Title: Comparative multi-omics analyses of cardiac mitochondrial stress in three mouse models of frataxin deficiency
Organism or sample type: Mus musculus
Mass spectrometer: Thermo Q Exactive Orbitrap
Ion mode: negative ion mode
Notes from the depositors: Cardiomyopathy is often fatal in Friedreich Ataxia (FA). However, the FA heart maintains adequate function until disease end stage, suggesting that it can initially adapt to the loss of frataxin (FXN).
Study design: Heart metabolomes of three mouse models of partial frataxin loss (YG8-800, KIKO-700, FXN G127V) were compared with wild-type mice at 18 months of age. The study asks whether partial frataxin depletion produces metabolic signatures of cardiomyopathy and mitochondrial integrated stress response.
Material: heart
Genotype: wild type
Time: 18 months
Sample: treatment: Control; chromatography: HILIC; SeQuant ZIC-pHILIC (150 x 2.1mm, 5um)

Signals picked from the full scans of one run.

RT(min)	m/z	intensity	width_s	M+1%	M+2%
9.83	292.072	1.1e5	11	-	-
9.83	285.083	1.0e5	13	-	-
9.83	281.093	9.2e4	10	-	-
9.83	518.234	4.2e4	11	-	-
9.85	187.098	1.9e5	12	10	-
9.85	125.018	1.8e5	6	-	-
9.85	299.088	8.8e4	24	-	-
9.85	273.121	7.5e4	11	-	-
9.85	780.373	3.4e4	6	-	-
9.87	189.088	2.2e5	11	-	-
9.87	115.076	3.9e4	124	-	-
9.87	198.044	3.6e4	5	-	-
9.89	130.100	2.3e5	4	-	-
9.89	916.479	2.0e5	12	34	-
9.89	159.066	1.3e5	28	-	-
9.89	649.304	9.9e4	13	-	-
9.89	228.039	5.1e4	13	-	-
9.89	180.042	4.1e4	77	-	-
9.89	311.110	3.9e4	10	-	-
9.89	139.999	3.5e4	111	-	-
9.91	228.064	2.4e5	11	-	-
9.91	89.037	2.0e5	12	-	-
9.91	72.993	1.5e5	229	-	-
9.91	690.317	6.2e4	22	-	-
9.91	299.105	5.9e4	14	-	-
9.91	107.024	5.3e4	10	-	-
9.91	155.035	5.1e4	50	-	-
9.91	178.051	4.1e4	8	-	-
9.91	143.046	3.7e4	24	-	-
9.91	196.025	3.5e4	5	-	-
9.91	157.062	3.1e4	18	-	-
9.91	177.019	2.9e4	36	-	-
9.93	190.072	3.5e5	9	-	-
9.93	297.108	1.9e5	15	-	-
9.93	168.005	1.5e5	8	-	-
9.93	238.050	9.1e4	11	-	-
9.93	97.028	7.6e4	11	-	-
9.93	304.079	3.5e4	11	-	-
9.95	107.997	2.3e5	499	-	-
9.95	88.062	2.0e5	8	-	-
